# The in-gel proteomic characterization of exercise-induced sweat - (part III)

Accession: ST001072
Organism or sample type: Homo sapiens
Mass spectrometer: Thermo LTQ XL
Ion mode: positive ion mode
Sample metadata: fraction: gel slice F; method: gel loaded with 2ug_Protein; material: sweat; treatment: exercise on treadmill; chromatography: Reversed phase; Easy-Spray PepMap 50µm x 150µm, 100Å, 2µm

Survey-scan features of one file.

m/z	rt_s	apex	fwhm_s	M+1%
396.880	356	5.2e2	30	-
400.350	359	5.0e2	30	-
799.183	366	5.7e2	57	-
371.944	374	5.7e2	28	-
431.068	375	9.5e2	74	-
541.119	375	5.0e2	34	-
507.099	382	5.7e2	62	-
413.363	382	5.4e2	28	-
759.222	388	9.5e2	33	-
419.316	388	5.8e2	94	-
369.372	388	4.5e2	48	-
433.081	400	9.8e2	73	-
744.193	400	6.1e2	76	-
447.130	400	4.1e2	36	-
355.053	404	8.0e2	36	-
409.440	410	6.4e2	47	-
402.963	410	4.3e2	32	-
366.139	417	1.6e3	22	-
755.246	417	8.1e2	36	-
367.992	417	7.1e2	66	-
431.891	417	6.4e2	34	-
492.051	417	6.0e2	49	-
522.135	425	8.3e2	105	-
355.055	425	7.7e2	22	-
423.456	425	5.3e2	55	-
596.154	425	5.2e2	60	-
607.209	429	7.5e2	43	-
402.981	429	7.2e2	77	-
818.215	429	7.0e2	63	-
669.174	432	7.0e2	64	-
406.132	435	2.3e3	22	-
452.880	437	1.7e3	39	-
366.174	440	1.8e3	15	-
376.899	440	1.2e3	20	-
404.115	440	4.1e2	16	-
413.266	443	3.4e3	29	28
437.211	443	1.0e3	14	-
611.184	443	8.5e2	30	-
365.105	445	1.8e3	31	-
393.297	447	7.4e3	29	28
431.295	447	7.3e2	11	-
441.297	449	1.3e3	55	-
366.139	454	2.9e3	26	-
542.834	460	2.4e3	63	-
532.923	460	1.6e3	63	-
580.893	468	1.4e3	192	-
850.811	468	8.0e2	80	-
721.828	476	1.7e3	136	-
369.914	476	1.6e3	118	-
825.803	476	1.4e3	80	-
599.839	476	1.4e3	128	-
489.868	476	1.4e3	72	-
481.876	476	1.1e3	104	-
575.846	476	8.0e2	48	-
455.902	476	6.0e2	32	-
964.252	484	1.2e3	173	-
380.969	484	1.1e3	128	-
582.888	484	1.0e3	100	-
639.864	484	8.3e2	80	-
437.970	484	7.8e2	80	-
857.812	492	1.3e3	64	-
968.827	492	1.2e3	112	-
518.888	492	1.0e3	40	-
805.903	492	8.7e2	96	-
682.844	492	8.6e2	72	-
498.954	500	1.0e3	48	-
932.826	500	9.8e2	96	-
574.980	500	9.4e2	48	-
668.176	500	9.3e2	184	-
465.922	500	7.9e2	64	-
565.071	500	7.4e2	74	-
610.922	509	1.0e3	88	-
688.836	509	8.2e2	40	-
547.842	509	6.8e2	120	-
607.209	509	5.6e2	56	-
569.884	517	1.4e3	88	-
915.964	517	1.4e3	88	-
369.942	517	8.3e2	48	-
569.823	517	8.2e2	120	-
603.802	517	6.7e2	120	-
498.847	525	1.3e3	192	-
484.858	525	1.2e3	136	-
722.888	525	1.1e3	136	-
593.896	525	1.1e3	160	-
1054.898	525	9.3e2	104	-
541.917	525	8.3e2	56	-
557.830	525	7.3e2	112	-
407.013	533	2.1e3	136	-
398.892	533	1.2e3	144	-
850.791	533	8.2e2	48	-
857.930	533	7.8e2	88	-
364.888	541	1.2e3	152	-
749.853	541	1.0e3	88	-
636.869	541	8.8e2	40	-
464.967	541	8.0e2	128	-
677.912	541	7.1e2	96	-
428.995	548	7.8e3	175	-
411.945	548	3.5e3	238	-
442.983	548	1.1e3	112	-
452.862	548	8.7e2	96	-
